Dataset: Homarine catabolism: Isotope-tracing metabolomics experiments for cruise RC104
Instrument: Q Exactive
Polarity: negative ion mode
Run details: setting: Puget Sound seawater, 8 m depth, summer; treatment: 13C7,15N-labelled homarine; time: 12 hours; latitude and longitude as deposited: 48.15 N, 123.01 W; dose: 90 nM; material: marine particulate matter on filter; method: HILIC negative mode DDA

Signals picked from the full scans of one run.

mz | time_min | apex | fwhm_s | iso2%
61.1148 | 6.21 | 8.5e4 | 5 | -
61.0089 | 6.21 | 1.4e4 | 19 | -
61.0167 | 6.23 | 2.9e4 | 8 | -
212.1239 | 6.23 | 1.7e4 | 22 | -
94.9917 | 6.25 | 1.3e4 | 39 | -
101.9796 | 6.27 | 4.5e4 | 96 | -
243.0619 | 6.32 | 5.1e4 | 28 | -
306.0578 | 6.34 | 8.4e4 | 34 | -
102.0548 | 6.37 | 5.7e4 | 53 | -
212.1307 | 6.39 | 5.1e4 | 43 | -
212.0253 | 6.39 | 2.3e4 | 18 | -
141.0003 | 6.41 | 1.0e5 | 66 | -
148.1121 | 6.41 | 5.5e4 | 170 | -
211.0664 | 6.41 | 1.4e4 | 12 | -
61.1148 | 6.43 | 9.5e4 | 11 | -
85.0282 | 6.43 | 7.0e4 | 129 | -
211.2802 | 6.43 | 5.8e4 | 17 | -
212.8731 | 6.45 | 5.5e4 | 11 | -
224.0456 | 6.45 | 1.7e4 | 23 | -
251.0316 | 6.45 | 1.6e4 | 29 | -
61.0008 | 6.48 | 1.1e5 | 14 | -
96.9761 | 6.48 | 5.3e4 | 6 | -
61.0169 | 6.48 | 4.5e4 | 6 | -
82.0285 | 6.50 | 8.7e4 | 5 | -
92.0241 | 6.50 | 7.7e4 | 5 | -
145.0509 | 6.50 | 7.1e4 | 6 | -
105.0445 | 6.50 | 6.9e4 | 5 | -
136.0505 | 6.50 | 5.8e4 | 5 | -
65.0132 | 6.50 | 5.4e4 | 5 | -
157.0510 | 6.50 | 3.7e4 | 5 | -
124.0505 | 6.50 | 3.7e4 | 9 | -
131.0351 | 6.50 | 3.2e4 | 6 | -
96.0554 | 6.50 | 2.9e4 | 20 | -
186.0778 | 6.50 | 2.5e4 | 9 | -
125.0345 | 6.50 | 2.0e4 | 32 | -
211.7868 | 6.50 | 1.4e4 | 16 | -
163.0617 | 6.52 | 3.3e4 | 9 | -
171.0668 | 6.52 | 2.5e4 | 12 | -
61.0140 | 6.52 | 1.8e4 | 30 | -
93.0082 | 6.52 | 1.5e4 | 21 | -
61.0204 | 6.52 | 1.4e4 | 27 | -
212.0178 | 6.54 | 4.8e4 | 45 | -
171.1018 | 6.54 | 1.3e4 | 42 | -
61.0362 | 6.58 | 3.5e4 | 17 | -
212.1324 | 6.63 | 4.2e4 | 22 | -
146.0965 | 6.63 | 2.3e4 | 68 | -
117.0908 | 6.63 | 1.6e4 | 58 | -
61.0066 | 6.63 | 1.5e4 | 63 | -
98.9477 | 6.65 | 5.2e4 | 10 | -
111.0552 | 6.65 | 4.8e4 | 8 | -
138.9404 | 6.65 | 1.8e4 | 21 | -
136.8619 | 6.65 | 1.4e4 | 12 | -
235.9532 | 6.67 | 2.4e4 | 18 | -
212.1226 | 6.67 | 2.0e4 | 67 | -
94.9917 | 6.67 | 1.7e4 | 21 | -
149.0598 | 6.67 | 1.5e4 | 56 | -
212.0257 | 6.72 | 2.2e4 | 14 | -
61.0361 | 6.74 | 4.8e4 | 5 | -
91.0288 | 6.76 | 1.0e5 | 6 | -
120.0555 | 6.76 | 7.0e4 | 8 | -
145.0509 | 6.76 | 6.7e4 | 5 | -
118.0399 | 6.76 | 4.7e4 | 21 | -
131.0352 | 6.76 | 4.7e4 | 4 | -
162.0663 | 6.76 | 2.2e4 | 8 | -
61.0255 | 6.76 | 1.9e4 | 11 | -
144.0557 | 6.76 | 1.7e4 | 8 | -
173.0823 | 6.76 | 1.7e4 | 9 | -
273.9167 | 6.76 | 1.6e4 | 18 | -
212.8729 | 6.78 | 4.4e4 | 16 | -
179.9576 | 6.78 | 3.3e4 | 21 | -
164.0344 | 6.78 | 2.0e4 | 23 | -
240.9371 | 6.78 | 1.7e4 | 16 | -
200.9443 | 6.78 | 1.5e4 | 18 | -
61.0033 | 6.78 | 1.3e4 | 42 | -
134.9722 | 6.80 | 2.7e4 | 21 | -
165.0741 | 6.80 | 2.2e4 | 18 | -
157.0148 | 6.82 | 7.3e4 | 6 | -
121.0283 | 6.82 | 3.0e4 | 20 | -
248.9729 | 6.82 | 1.8e4 | 52 | -
98.9478 | 6.84 | 5.1e4 | 63 | -
211.2805 | 6.84 | 4.4e4 | 18 | -
135.0300 | 6.84 | 2.9e4 | 9 | -
79.9561 | 6.84 | 2.1e4 | 20 | -
215.0821 | 6.84 | 2.0e4 | 122 | -
236.1245 | 6.84 | 1.3e4 | 26 | -
61.1149 | 6.87 | 8.6e4 | 12 | -
61.0021 | 6.87 | 1.5e4 | 42 | -
172.1210 | 6.89 | 2.3e4 | 21 | -
194.9390 | 6.89 | 1.8e4 | 25 | -
117.0909 | 6.89 | 1.5e4 | 77 | -
157.0148 | 6.91 | 6.7e4 | 12 | -
104.9268 | 6.93 | 4.0e4 | 112 | -
143.0703 | 6.96 | 1.6e4 | 22 | -
157.0120 | 6.96 | 1.5e4 | 23 | -
116.8986 | 6.98 | 1.4e4 | 16 | -
145.0509 | 7.00 | 8.1e4 | 6 | -
148.0506 | 7.00 | 6.6e4 | 5 | -
135.0301 | 7.00 | 6.5e4 | 17 | -
120.0555 | 7.00 | 5.2e4 | 12 | -
107.0432 | 7.00 | 4.7e4 | 8 | -
172.9570 | 7.00 | 4.7e4 | 26 | -
95.9748 | 7.00 | 4.0e4 | 54 | -
124.0504 | 7.00 | 4.0e4 | 10 | -
121.0508 | 7.00 | 3.9e4 | 14 | -
159.0667 | 7.00 | 2.8e4 | 9 | -
163.0616 | 7.00 | 2.6e4 | 21 | -
61.0027 | 7.00 | 2.0e4 | 29 | -
149.0459 | 7.00 | 1.6e4 | 9 | -
133.0509 | 7.02 | 3.1e4 | 14 | -
207.9445 | 7.02 | 2.7e4 | 29 | -
80.0105 | 7.04 | 5.5e4 | 158 | -
166.9565 | 7.04 | 5.3e4 | 57 | -
90.0265 | 7.07 | 2.4e4 | 25 | -
204.9125 | 7.11 | 4.0e4 | 78 | -
136.8619 | 7.11 | 2.0e4 | 32 | -
226.0830 | 7.11 | 1.5e4 | 13 | -
140.9852 | 7.13 | 3.4e4 | 21 | -
159.0288 | 7.16 | 7.0e4 | 13 | -
294.9034 | 7.16 | 2.6e4 | 37 | -
96.9836 | 7.16 | 2.1e4 | 13 | -
212.0259 | 7.16 | 1.7e4 | 20 | -
110.0429 | 7.16 | 1.3e4 | 28 | -
228.9315 | 7.18 | 5.7e4 | 70 | -
164.0707 | 7.18 | 3.6e4 | 8 | -
96.9762 | 7.20 | 6.3e4 | 62 | -
125.8991 | 7.20 | 3.3e4 | 80 | -
61.0167 | 7.20 | 3.0e4 | 12 | -
61.1148 | 7.22 | 6.7e4 | 19 | -
211.2803 | 7.22 | 3.6e4 | 24 | -
152.0013 | 7.22 | 2.7e4 | 21 | -
136.0505 | 7.24 | 4.3e4 | 14 | -
212.0255 | 7.24 | 1.7e4 | 14 | -
121.0395 | 7.24 | 1.6e4 | 23 | -
222.9143 | 7.26 | 4.0e4 | 57 | -
177.0774 | 7.26 | 1.7e4 | 27 | -
118.9408 | 7.29 | 1.6e4 | 33 | -
145.0509 | 7.33 | 8.3e4 | 5 | -
68.0129 | 7.33 | 3.8e4 | 8 | -
157.0511 | 7.33 | 3.7e4 | 5 | -
212.1323 | 7.33 | 3.7e4 | 13 | -
133.0508 | 7.33 | 3.5e4 | 10 | -
65.9973 | 7.33 | 2.1e4 | 41 | -
149.0459 | 7.33 | 1.8e4 | 15 | -
119.0239 | 7.33 | 1.6e4 | 25 | -
76.9867 | 7.33 | 1.5e4 | 20 | -
152.0455 | 7.33 | 1.4e4 | 14 | -
109.0758 | 7.33 | 1.3e4 | 22 | -
162.9591 | 7.36 | 8.7e4 | 80 | -
61.0361 | 7.36 | 4.2e4 | 8 | -
305.1118 | 7.36 | 3.4e4 | 17 | -
136.8619 | 7.36 | 2.4e4 | 12 | -
61.0139 | 7.36 | 1.6e4 | 26 | -
212.3612 | 7.36 | 1.3e4 | 9 | -
312.0111 | 7.36 | 1.3e4 | 34 | -
61.0008 | 7.37 | 1.1e5 | 8 | -
188.9386 | 7.37 | 7.2e4 | 65 | -
244.9055 | 7.37 | 2.5e4 | 53 | -
262.9073 | 7.37 | 2.0e4 | 26 | -
180.9572 | 7.37 | 1.7e4 | 52 | -
141.0003 | 7.39 | 8.3e4 | 29 | -
199.0370 | 7.41 | 9.1e4 | 21 | -
272.0185 | 7.41 | 2.1e4 | 49 | -
327.0937 | 7.44 | 1.4e4 | 15 | -
170.9960 | 7.46 | 1.5e4 | 34 | -
124.0004 | 7.46 | 1.5e4 | 16 | -
61.0255 | 7.46 | 1.4e4 | 27 | -
199.0096 | 7.48 | 7.0e4 | 20 | -
85.0282 | 7.48 | 5.8e4 | 63 | -
155.0816 | 7.48 | 3.5e4 | 16 | -
273.9168 | 7.48 | 1.7e4 | 50 | -
182.9305 | 7.48 | 1.6e4 | 62 | -
61.0204 | 7.48 | 1.4e4 | 29 | -
145.0509 | 7.51 | 7.2e4 | 5 | -
105.9882 | 7.51 | 4.0e4 | 164 | -
101.0231 | 7.51 | 2.5e4 | 32 | -
127.8962 | 7.51 | 1.5e4 | 81 | -
61.0029 | 7.53 | 1.5e4 | 25 | -
96.9343 | 7.55 | 2.7e4 | 41 | -
206.0462 | 7.59 | 3.1e4 | 87 | -
136.8619 | 7.59 | 2.9e4 | 17 | -
119.0602 | 7.59 | 2.1e4 | 24 | -
90.0084 | 7.59 | 1.8e4 | 33 | -
135.0348 | 7.59 | 1.3e4 | 15 | -
61.1147 | 7.62 | 8.8e4 | 5 | -
212.0187 | 7.64 | 3.0e4 | 5 | -
74.9925 | 7.64 | 3.0e4 | 30 | -
107.9329 | 7.64 | 2.6e4 | 63 | -
184.0066 | 7.64 | 1.3e4 | 85 | -
145.9696 | 7.66 | 1.7e4 | 35 | -
198.0780 | 7.66 | 1.5e4 | 21 | -
145.0509 | 7.68 | 7.4e4 | 10 | -
61.0169 | 7.68 | 4.5e4 | 13 | -
61.0258 | 7.68 | 1.9e4 | 20 | -
121.0507 | 7.70 | 7.6e4 | 7 | -
103.9189 | 7.70 | 6.9e4 | 5 | -
63.9912 | 7.70 | 4.3e4 | 11 | -
212.0174 | 7.70 | 3.8e4 | 53 | -
129.9585 | 7.70 | 3.2e4 | 8 | -
62.9841 | 7.70 | 2.3e4 | 21 | -
66.0084 | 7.70 | 2.0e4 | 12 | -
61.0099 | 7.70 | 1.4e4 | 17 | -
84.0190 | 7.70 | 1.3e4 | 12 | -
157.0148 | 7.77 | 8.2e4 | 194 | -
117.0545 | 7.77 | 1.3e4 | 13 | -
164.0342 | 7.81 | 2.1e4 | 17 | -
119.0238 | 7.81 | 1.3e4 | 42 | -
130.0398 | 7.84 | 7.7e4 | 20 | -
131.0351 | 7.84 | 7.7e4 | 21 | -
96.9761 | 7.84 | 6.5e4 | 23 | -
159.0667 | 7.84 | 5.3e4 | 5 | -
122.0347 | 7.84 | 5.1e4 | 25 | -
147.0665 | 7.84 | 4.6e4 | 13 | -
61.0166 | 7.84 | 3.7e4 | 8 | -
136.8620 | 7.84 | 2.9e4 | 11 | -
189.0774 | 7.84 | 2.7e4 | 20 | -
172.0620 | 7.84 | 2.5e4 | 61 | -
160.9484 | 7.84 | 1.8e4 | 8 | -
183.0666 | 7.84 | 1.8e4 | 12 | -
173.0459 | 7.84 | 1.6e4 | 24 | -
158.0462 | 7.84 | 1.6e4 | 17 | -
164.0819 | 7.84 | 1.5e4 | 8 | -
161.0445 | 7.86 | 1.9e4 | 40 | -
212.0257 | 7.86 | 1.8e4 | 53 | -
141.0003 | 7.88 | 8.1e4 | 20 | -
250.0364 | 7.88 | 1.7e4 | 114 | -
134.0477 | 7.88 | 1.5e4 | 14 | -
158.9553 | 7.88 | 1.4e4 | 31 | -
61.1147 | 7.90 | 9.4e4 | 16 | -
211.2805 | 7.90 | 3.9e4 | 16 | -
61.0255 | 7.90 | 1.9e4 | 23 | -
187.0618 | 7.90 | 1.7e4 | 9 | -
146.0349 | 7.90 | 1.6e4 | 65 | -
135.0299 | 7.90 | 1.5e4 | 14 | -
401.1152 | 7.90 | 1.5e4 | 13 | -
157.0107 | 7.90 | 1.3e4 | 24 | -
95.9789 | 7.93 | 1.1e5 | 471 | -
107.0357 | 7.93 | 4.8e4 | 6 | -
61.0030 | 7.93 | 1.9e4 | 49 | -
71.0125 | 7.93 | 1.5e4 | 15 | -
61.0097 | 7.93 | 1.3e4 | 9 | -
82.0285 | 7.95 | 1.1e5 | 25 | -
134.0348 | 7.95 | 8.0e4 | 41 | -
88.0391 | 7.95 | 7.8e4 | 178 | -
171.0668 | 7.95 | 7.5e4 | 8 | -
65.0132 | 7.95 | 6.6e4 | 22 | -
118.0398 | 7.95 | 6.3e4 | 20 | -
110.0347 | 7.95 | 6.2e4 | 7 | -
157.0510 | 7.95 | 5.9e4 | 20 | -
124.0504 | 7.95 | 5.1e4 | 38 | -
175.0617 | 7.95 | 4.9e4 | 12 | -
107.0238 | 7.95 | 4.9e4 | 25 | -
186.0777 | 7.95 | 4.7e4 | 8 | -
93.0081 | 7.95 | 4.0e4 | 9 | -
65.9972 | 7.95 | 3.6e4 | 17 | -
173.0824 | 7.95 | 3.6e4 | 13 | -
114.0184 | 7.95 | 3.3e4 | 19 | -
146.0713 | 7.95 | 3.2e4 | 15 | -
90.0085 | 7.95 | 2.6e4 | 9 | -
177.0773 | 7.95 | 2.5e4 | 29 | -
198.0778 | 7.95 | 2.5e4 | 8 | -
139.0502 | 7.95 | 2.3e4 | 24 | -
133.0396 | 7.95 | 2.2e4 | 24 | -
188.0920 | 7.95 | 2.1e4 | 27 | -
76.9867 | 7.95 | 2.1e4 | 17 | -
108.0384 | 7.95 | 2.1e4 | 21 | -
110.0428 | 7.95 | 1.9e4 | 45 | -
200.0934 | 7.95 | 1.7e4 | 40 | -
133.0589 | 7.95 | 1.5e4 | 38 | -
92.0322 | 7.95 | 1.4e4 | 16 | -
161.8837 | 7.95 | 1.3e4 | 40 | -
105.9346 | 7.98 | 3.7e4 | 6 | -
61.0362 | 7.98 | 3.5e4 | 14 | -
121.0283 | 7.98 | 2.5e4 | 12 | -
61.0035 | 7.98 | 2.0e4 | 11 | -
99.9245 | 7.98 | 1.7e4 | 37 | -
135.0347 | 7.98 | 1.6e4 | 17 | -
160.0605 | 7.99 | 1.1e5 | 21 | -
159.0288 | 7.99 | 7.6e4 | 13 | -
355.1871 | 7.99 | 1.5e4 | 13 | -
212.1323 | 8.01 | 3.4e4 | 8 | -
136.8618 | 8.01 | 2.9e4 | 8 | -
266.0893 | 8.03 | 1.8e4 | 18 | -
87.0074 | 8.03 | 1.7e4 | 25 | -
92.0241 | 8.06 | 9.5e4 | 41 | -
102.0548 | 8.06 | 7.9e4 | 154 | -
150.0662 | 8.06 | 5.7e4 | 45 | -
68.0129 | 8.06 | 5.1e4 | 11 | -
134.8650 | 8.06 | 5.0e4 | 71 | -
121.0507 | 8.06 | 4.6e4 | 24 | -
129.0545 | 8.06 | 1.5e4 | 34 | -
120.0555 | 8.08 | 9.2e4 | 21 | -
105.0445 | 8.08 | 8.8e4 | 50 | -
148.0506 | 8.08 | 7.3e4 | 15 | -
163.0616 | 8.08 | 4.6e4 | 32 | -
144.0556 | 8.08 | 3.5e4 | 7 | -
61.0167 | 8.08 | 3.0e4 | 13 | -
149.0458 | 8.08 | 2.3e4 | 25 | -
213.0124 | 8.08 | 1.6e4 | 16 | -
162.0776 | 8.08 | 1.4e4 | 9 | -
133.0509 | 8.10 | 8.5e4 | 22 | -
107.0431 | 8.10 | 7.1e4 | 24 | -
159.8858 | 8.10 | 4.3e4 | 76 | -
139.0154 | 8.10 | 3.2e4 | 7 | -
144.9566 | 8.10 | 2.8e4 | 20 | -
267.0734 | 8.10 | 2.1e4 | 19 | -
146.9723 | 8.13 | 5.4e4 | 23 | -
108.0191 | 8.13 | 3.1e4 | 31 | -
136.8619 | 8.13 | 2.7e4 | 8 | -
61.9980 | 8.13 | 2.7e4 | 28 | -
129.0311 | 8.13 | 2.1e4 | 12 | -
272.9720 | 8.13 | 2.0e4 | 7 | -
116.8977 | 8.13 | 1.6e4 | 92 | -
180.9479 | 8.13 | 1.5e4 | 27 | -
220.9406 | 8.13 | 1.3e4 | 7 | -
186.9650 | 8.15 | 3.5e4 | 21 | -
159.0765 | 8.15 | 2.0e4 | 33 | -
79.9560 | 8.15 | 2.0e4 | 24 | -
161.8839 | 8.15 | 1.5e4 | 30 | -
131.0442 | 8.15 | 1.3e4 | 18 | -
61.0008 | 8.17 | 1.0e5 | 5 | -
209.9682 | 8.17 | 6.0e4 | 16 | -
96.9835 | 8.17 | 2.3e4 | 20 | -
126.9944 | 8.17 | 1.6e4 | 13 | -
105.9347 | 8.19 | 5.4e4 | 49 | -
131.0351 | 8.19 | 4.1e4 | 7 | -
130.0398 | 8.19 | 3.5e4 | 9 | -
122.9745 | 8.19 | 2.4e4 | 17 | -
162.0411 | 8.19 | 2.1e4 | 23 | -
125.9896 | 8.19 | 1.9e4 | 20 | -
252.9374 | 8.19 | 1.3e4 | 32 | -
61.1147 | 8.21 | 6.3e4 | 5 | -
170.9959 | 8.21 | 4.9e4 | 28 | -
129.0375 | 8.21 | 4.1e4 | 23 | -
148.0427 | 8.21 | 3.6e4 | 17 | -
150.0162 | 8.21 | 3.2e4 | 19 | -
190.0090 | 8.21 | 2.3e4 | 16 | -
123.0188 | 8.21 | 1.6e4 | 65 | -
156.0557 | 8.21 | 1.5e4 | 16 | -
134.0479 | 8.23 | 4.9e4 | 23 | -
136.8619 | 8.23 | 2.8e4 | 11 | -
182.9305 | 8.23 | 1.6e4 | 65 | -
127.0501 | 8.26 | 1.5e4 | 19 | -
160.9532 | 8.26 | 1.4e4 | 7 | -
92.0322 | 8.26 | 1.3e4 | 12 | -
139.0154 | 8.28 | 6.3e4 | 11 | -
61.0167 | 8.30 | 3.2e4 | 11 | -
61.0360 | 8.30 | 3.1e4 | 12 | -
235.9532 | 8.30 | 2.9e4 | 55 | -
98.9325 | 8.30 | 1.9e4 | 25 | -
212.0255 | 8.30 | 1.7e4 | 25 | -
138.9404 | 8.30 | 1.6e4 | 62 | -
222.9142 | 8.35 | 4.2e4 | 23 | -
61.1148 | 8.37 | 1.1e5 | 12 | -
212.8729 | 8.37 | 5.3e4 | 12 | -
311.1686 | 8.37 | 1.6e4 | 43 | -
131.0351 | 8.39 | 3.2e4 | 9 | -
262.9073 | 8.39 | 2.8e4 | 42 | -
90.0084 | 8.39 | 1.5e4 | 7 | -
139.0154 | 8.41 | 5.6e4 | 9 | -
114.9005 | 8.41 | 3.7e4 | 23 | -
96.9761 | 8.43 | 7.2e4 | 123 | -
134.8636 | 8.43 | 7.1e4 | 85 | -
154.0499 | 8.43 | 3.9e4 | 17 | -
136.8619 | 8.43 | 3.8e4 | 14 | -
61.0362 | 8.43 | 2.5e4 | 10 | -
176.0320 | 8.45 | 2.9e4 | 14 | -
61.0169 | 8.45 | 2.8e4 | 8 | -
216.0249 | 8.45 | 2.6e4 | 13 | -
203.0819 | 8.48 | 3.0e4 | 21 | -
294.9033 | 8.48 | 2.5e4 | 20 | -
61.9980 | 8.48 | 2.5e4 | 14 | -
299.1245 | 8.48 | 1.8e4 | 13 | -
345.1300 | 8.50 | 3.9e4 | 21 | -
238.1276 | 8.50 | 1.4e4 | 9 | -
119.0338 | 8.52 | 1.9e4 | 19 | -
116.8987 | 8.55 | 1.9e4 | 39 | -
61.0008 | 8.56 | 9.3e4 | 7 | -
122.9664 | 8.56 | 9.3e4 | 57 | -
141.0003 | 8.56 | 7.8e4 | 65 | -
146.0448 | 8.56 | 3.3e4 | 21 | -
244.9055 | 8.56 | 2.1e4 | 46 | -
207.9444 | 8.56 | 2.1e4 | 23 | -
156.9421 | 8.59 | 9.7e4 | 52 | -
162.9591 | 8.59 | 9.6e4 | 54 | -
91.0208 | 8.59 | 6.5e4 | 242 | -
154.9463 | 8.59 | 2.5e4 | 80 | -
194.9391 | 8.59 | 2.2e4 | 26 | -
145.0509 | 8.61 | 1.0e5 | 17 | -
131.0351 | 8.61 | 5.9e4 | 10 | -
180.9572 | 8.61 | 3.1e4 | 45 | -
272.0185 | 8.61 | 1.7e4 | 37 | -
90.9322 | 8.63 | 3.1e4 | 37 | -
135.0665 | 8.63 | 1.3e4 | 16 | -
228.9315 | 8.66 | 4.9e4 | 51 | -
242.0778 | 8.66 | 3.1e4 | 20 | -
94.9630 | 8.66 | 1.5e4 | 29 | -
208.1098 | 8.66 | 1.4e4 | 7 | -
146.0349 | 8.68 | 1.4e4 | 26 | -
176.0920 | 8.70 | 7.3e4 | 19 | -
136.8620 | 8.70 | 2.9e4 | 6 | -
